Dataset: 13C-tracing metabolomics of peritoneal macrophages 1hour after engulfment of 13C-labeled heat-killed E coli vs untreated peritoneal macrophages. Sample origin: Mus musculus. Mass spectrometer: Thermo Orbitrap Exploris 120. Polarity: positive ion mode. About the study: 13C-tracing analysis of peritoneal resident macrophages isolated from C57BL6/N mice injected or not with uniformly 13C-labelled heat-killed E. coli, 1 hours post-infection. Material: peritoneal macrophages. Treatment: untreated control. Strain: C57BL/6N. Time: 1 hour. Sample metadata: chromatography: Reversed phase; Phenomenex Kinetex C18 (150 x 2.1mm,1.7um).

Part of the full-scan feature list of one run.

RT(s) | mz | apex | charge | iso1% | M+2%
244 | 131.035 | 1.9e5 | - | - | -
244 | 97.969 | 1.7e5 | - | - | -
244 | 128.971 | 1.7e5 | - | - | -
244 | 78.500 | 1.4e5 | - | - | -
244 | 202.971 | 1.1e5 | - | - | -
244 | 188.000 | 1.1e5 | - | - | -
244 | 236.957 | 1.0e5 | - | - | -
244 | 141.962 | 9.7e4 | - | - | -
244 | 260.924 | 8.6e4 | - | - | -
244 | 112.976 | 7.2e4 | - | - | -
244 | 120.025 | 6.1e4 | - | - | -
244 | 156.966 | 1.2e6 | - | - | -
244 | 303.884 | 5.8e5 | 1 | 13 | 12
244 | 184.961 | 4.0e5 | - | - | -
244 | 162.998 | 2.3e5 | - | - | -
244 | 91.028 | 1.7e5 | - | - | -
244 | 494.812 | 1.2e5 | - | - | -
244 | 196.959 | 9.3e4 | - | - | -
244 | 82.022 | 9.1e4 | - | - | -
244 | 183.021 | 6.5e4 | - | - | -
244 | 86.006 | 6.5e4 | - | - | -
244 | 167.107 | 6.5e4 | - | - | -
244 | 204.967 | 9.8e5 | - | - | -
244 | 114.972 | 8.6e5 | - | - | -
244 | 169.998 | 3.3e5 | - | - | -
244 | 69.495 | 1.1e5 | - | - | -
244 | 101.012 | 9.4e4 | - | - | -
244 | 132.035 | 8.7e4 | - | - | -
244 | 211.438 | 8.0e4 | - | - | -
244 | 157.477 | 6.8e4 | - | - | -
245 | 148.977 | 1.7e6 | - | - | -
245 | 90.507 | 7.7e5 | - | - | -
245 | 275.889 | 3.1e5 | - | - | -
245 | 117.935 | 1.9e5 | - | - | -
245 | 187.957 | 1.7e5 | - | - | -
245 | 189.008 | 9.8e4 | - | - | -
245 | 138.480 | 9.0e4 | - | - | -
245 | 267.196 | 8.4e4 | - | - | -
245 | 143.963 | 7.2e4 | - | - | -
245 | 153.998 | 6.9e4 | - | - | -
245 | 159.965 | 6.5e5 | - | - | -
245 | 195.102 | 1.6e5 | - | - | -
245 | 182.981 | 1.4e5 | - | - | -
245 | 213.435 | 1.4e5 | - | - | -
245 | 297.917 | 1.4e5 | - | - | -
245 | 184.485 | 1.1e5 | - | - | -
245 | 132.004 | 9.2e4 | - | - | -
245 | 235.960 | 8.2e4 | - | - | -
245 | 125.530 | 7.5e4 | - | - | -
245 | 196.994 | 7.5e4 | - | - | -
245 | 175.942 | 2.4e5 | - | - | -
245 | 426.798 | 1.4e5 | - | - | -
245 | 318.907 | 1.3e5 | - | - | -
245 | 154.987 | 1.3e5 | - | - | -
245 | 175.977 | 1.3e5 | - | - | -
245 | 119.517 | 1.1e5 | - | - | -
245 | 141.091 | 8.1e4 | - | - | -
245 | 201.974 | 7.4e4 | - | - | -
245 | 90.507 | 8.1e5 | - | - | -
245 | 100.932 | 1.2e5 | - | - | -
245 | 203.972 | 7.2e4 | - | - | -
246 | 89.003 | 8.6e4 | - | - | -
246 | 241.999 | 8.0e4 | - | - | -
246 | 170.982 | 8.0e4 | - | - | -
246 | 144.982 | 1.5e6 | - | - | -
246 | 142.991 | 7.7e4 | - | - | -
246 | 228.933 | 6.8e4 | - | - | -
246 | 149.956 | 4.7e5 | - | - | -
246 | 214.004 | 1.9e5 | - | - | -
246 | 111.023 | 1.8e5 | - | - | -
246 | 99.015 | 1.4e5 | - | - | -
246 | 101.011 | 9.7e4 | - | - | -
246 | 148.472 | 8.9e4 | - | - | -
246 | 78.500 | 8.7e4 | - | - | -
246 | 154.486 | 7.9e4 | - | - | -
246 | 383.331 | 7.5e4 | - | - | -
246 | 170.961 | 6.3e4 | - | - | -
247 | 172.977 | 1.2e6 | 1 | 4 | -
247 | 126.987 | 2.5e5 | - | - | -
247 | 206.434 | 1.5e5 | - | - | -
247 | 104.031 | 9.8e4 | - | - | -
247 | 218.983 | 8.5e4 | - | - | -
247 | 163.491 | 7.9e4 | - | - | -
247 | 88.076 | 7.6e4 | - | - | -
247 | 158.972 | 1.7e5 | - | - | -
247 | 158.957 | 1.5e5 | - | - | -
247 | 301.888 | 7.8e4 | - | - | -
247 | 185.989 | 7.7e4 | - | - | -
247 | 99.015 | 7.6e4 | - | - | -
247 | 228.943 | 7.6e4 | - | - | -
247 | 177.975 | 1.7e5 | - | - | -
247 | 359.819 | 8.0e4 | - | - | -
247 | 149.940 | 7.5e4 | - | - | -
247 | 144.982 | 1.4e6 | - | - | -
247 | 143.959 | 1.1e5 | - | - | -
247 | 256.938 | 9.9e4 | - | - | -
247 | 188.960 | 6.8e4 | - | - | -
248 | 234.909 | 8.0e4 | - | - | -
248 | 72.937 | 7.2e4 | - | - | -
248 | 81.521 | 9.1e5 | - | - | -
